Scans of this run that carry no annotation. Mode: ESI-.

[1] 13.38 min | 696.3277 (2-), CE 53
mz = { 100.085, 104.228, 182.860, 298.192, 365.422, 696.328, 837.208, 933.929, 1353.126, 1391.256 };
relInt = { 18, 19, 17, 20, 21, 100, 22, 22, 24, 23 };

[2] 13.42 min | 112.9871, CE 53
mz = { 50.938, 66.043, 68.996, 85.030 };
relInt = { 17, 13, 100, 25 };

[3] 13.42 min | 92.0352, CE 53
mz = { 58.080, 79.992, 92.035 };
relInt = { 7, 9, 100 };

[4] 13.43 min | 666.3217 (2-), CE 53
mz = { 96.010, 97.042, 98.026, 110.026, 126.044, 127.053, 130.159, 141.526, 154.348, 183.090, 201.097, 209.502, 229.436, 230.734, 279.184, 303.062, 463.163, 463.220, 608.456, 657.812, 666.321, 1068.708 };
relInt = { 22, 9, 17, 12, 11, 15, 11, 10, 11, 19, 10, 10, 11, 11, 19, 11, 12, 11, 13, 13, 100, 16 };

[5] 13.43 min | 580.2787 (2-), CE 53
mz = { 88.041, 95.458, 96.010, 96.560, 100.326, 100.805, 102.244, 110.026, 135.021, 146.734, 235.936, 279.182, 304.052, 320.922, 571.275, 571.775, 580.280 };
relInt = { 47, 12, 25, 12, 15, 13, 15, 18, 15, 14, 16, 19, 14, 13, 18, 17, 100 };

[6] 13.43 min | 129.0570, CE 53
mz = { 84.943, 90.913, 91.972, 91.978 };
relInt = { 57, 38, 86, 100 };

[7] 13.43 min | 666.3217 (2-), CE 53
mz = { 96.010, 102.692, 108.239, 178.604, 183.089, 223.032, 272.239, 349.903, 657.817 };
relInt = { 74, 51, 61, 63, 100, 70, 57, 65, 73 };

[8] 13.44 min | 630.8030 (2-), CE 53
mz = { 130.064, 133.228, 164.793, 194.574, 289.848, 292.643, 310.077, 500.861, 630.805, 657.807 };
relInt = { 20, 23, 19, 20, 20, 24, 19, 22, 100, 28 };

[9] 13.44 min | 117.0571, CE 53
mz = { 59.014, 73.030, 99.072, 99.927 };
relInt = { 51, 84, 42, 100 };

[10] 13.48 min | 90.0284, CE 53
mz = { 54.234, 55.432, 76.326, 90.029 };
relInt = { 3, 3, 4, 100 };

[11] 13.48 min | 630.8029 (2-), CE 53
mz = { 88.041, 96.010, 98.026, 101.717, 110.026, 123.181, 130.063, 138.687, 209.093, 226.157, 279.183, 613.307, 621.805, 622.316, 630.806 };
relInt = { 34, 38, 8, 8, 13, 9, 35, 8, 11, 13, 14, 10, 11, 10, 100 };

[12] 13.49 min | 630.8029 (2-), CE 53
mz = { 88.041, 91.973, 91.979, 96.010, 97.194, 104.886, 114.390, 128.226, 130.064, 130.184, 159.319, 311.358, 607.828, 847.774, 1047.610 };
relInt = { 97, 100, 39, 73, 31, 26, 30, 31, 75, 28, 30, 35, 38, 43, 33 };

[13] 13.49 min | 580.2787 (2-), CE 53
mz = { 88.041, 153.084, 175.591, 178.067, 266.971, 320.966, 376.721, 918.930 };
relInt = { 100, 55, 61, 58, 65, 58, 64, 67 };

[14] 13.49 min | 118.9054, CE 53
mz = { 50.382, 59.014, 62.286, 75.070, 83.110, 109.811 };
relInt = { 72, 100, 68, 85, 69, 82 };

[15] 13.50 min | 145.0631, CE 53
mz = { 53.669, 55.184, 58.735, 83.590, 91.977, 104.804, 120.479 };
relInt = { 73, 71, 77, 100, 91, 86, 84 };

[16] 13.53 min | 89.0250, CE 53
mz = { 71.014, 87.009, 89.025 };
relInt = { 3, 2, 100 };

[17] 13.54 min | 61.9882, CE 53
mz = { 61.988 };
relInt = { 100 };

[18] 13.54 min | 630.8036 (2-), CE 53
mz = { 88.041, 96.010, 107.131, 110.026, 130.064, 242.081, 380.293, 391.220, 460.801, 599.913, 622.799, 632.309, 655.677, 741.900 };
relInt = { 68, 37, 24, 44, 42, 29, 27, 25, 32, 30, 42, 100, 33, 33 };

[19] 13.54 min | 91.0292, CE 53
mz = { 87.482, 91.030 };
relInt = { 28, 100 };

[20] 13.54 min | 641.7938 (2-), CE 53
mz = { 91.972, 91.977, 143.052, 326.255, 375.965, 387.728, 641.795, 1115.041 };
relInt = { 69, 78, 37, 34, 37, 37, 100, 43 };

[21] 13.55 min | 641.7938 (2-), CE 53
mz = { 113.854, 140.999, 151.388, 278.515, 546.268, 641.797, 743.734, 1119.770 };
relInt = { 59, 59, 62, 64, 75, 100, 80, 70 };

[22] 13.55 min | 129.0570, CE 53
mz = { 50.602, 50.988, 55.125, 70.113, 75.629, 84.520, 85.066, 97.601 };
relInt = { 40, 39, 40, 43, 44, 48, 100, 38 };

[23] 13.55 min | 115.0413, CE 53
mz = { 60.374, 61.382, 67.759, 80.759, 86.563, 100.169, 108.577 };
relInt = { 84, 82, 83, 100, 83, 95, 85 };

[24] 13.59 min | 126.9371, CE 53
mz = { 60.958, 66.565, 68.694, 78.882, 81.652, 82.947 };
relInt = { 49, 55, 56, 59, 53, 100 };

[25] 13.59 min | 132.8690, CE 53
mz = { 52.166, 53.744, 60.571, 64.765, 77.718, 79.420, 115.005, 132.869 };
relInt = { 6, 6, 6, 7, 8, 7, 11, 100 };

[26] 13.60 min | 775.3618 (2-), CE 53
mz = { 125.764, 127.053, 131.083, 131.103, 131.123, 148.696, 164.517, 187.407, 210.002, 238.360, 301.135, 445.025, 682.781, 775.363, 899.718 };
relInt = { 6, 5, 9, 5, 5, 5, 6, 6, 7, 8, 8, 11, 9, 100, 9 };

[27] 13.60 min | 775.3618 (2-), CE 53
mz = { 130.063, 131.083, 144.761, 168.958, 176.057, 312.132, 574.786, 775.364, 777.145, 1377.451 };
relInt = { 12, 16, 9, 9, 10, 19, 13, 100, 14, 16 };

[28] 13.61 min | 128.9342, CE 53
mz = { 71.501, 84.944, 88.292, 91.976 };
relInt = { 71, 100, 65, 80 };

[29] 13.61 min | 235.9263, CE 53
mz = { 65.012, 69.034, 91.977, 155.985 };
relInt = { 91, 87, 100, 97 };

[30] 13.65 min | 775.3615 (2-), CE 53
mz = { 117.735, 126.807, 127.051, 130.063, 130.929, 131.083, 137.312, 156.367, 160.519, 169.074, 235.134, 312.131, 395.349, 400.285, 452.715, 616.500 };
relInt = { 30, 31, 31, 39, 33, 100, 36, 37, 39, 46, 41, 96, 50, 46, 60, 67 };

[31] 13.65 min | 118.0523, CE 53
mz = { 62.087, 72.009, 74.025, 118.053 };
relInt = { 27, 60, 100, 31 };

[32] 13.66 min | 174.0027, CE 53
mz = { 53.536, 61.988, 99.832, 159.595 };
relInt = { 6, 100, 7, 6 };

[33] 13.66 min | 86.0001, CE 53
mz = { 52.079, 53.931, 80.078, 86.000 };
relInt = { 21, 27, 28, 100 };

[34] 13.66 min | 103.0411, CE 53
mz = { 72.009, 74.025, 74.064, 91.976 };
relInt = { 98, 89, 62, 100 };

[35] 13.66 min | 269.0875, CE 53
mz = { 56.123, 56.581, 57.352, 77.955, 89.025, 106.513 };
relInt = { 19, 20, 25, 26, 100, 28 };

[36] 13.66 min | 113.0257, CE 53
mz = { 52.226, 60.434, 68.996, 85.030, 106.842, 113.027 };
relInt = { 14, 16, 100, 41, 20, 21 };

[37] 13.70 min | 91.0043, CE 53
mz = { 57.626, 64.551, 69.747, 74.299 };
relInt = { 61, 55, 58, 100 };

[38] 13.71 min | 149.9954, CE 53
mz = { 56.706, 60.817, 61.856, 88.443, 91.975, 94.596, 101.503, 149.996 };
relInt = { 53, 67, 63, 67, 100, 63, 67, 81 };

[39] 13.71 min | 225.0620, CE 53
mz = { 64.143, 86.848, 87.907, 145.692 };
relInt = { 98, 93, 90, 100 };

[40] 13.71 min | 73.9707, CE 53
mz = { 50.983, 56.247, 73.971 };
relInt = { 75, 81, 100 };

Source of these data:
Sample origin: Rattus norvegicus
Mass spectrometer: Thermo Q Exactive Orbitrap
Sample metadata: health: chronic social isolation (depression model); treatment: fluoxetine; time: 3 weeks treatment; material: serum; dose: 15 mg/kg/day; group: Chronic social isolation
Data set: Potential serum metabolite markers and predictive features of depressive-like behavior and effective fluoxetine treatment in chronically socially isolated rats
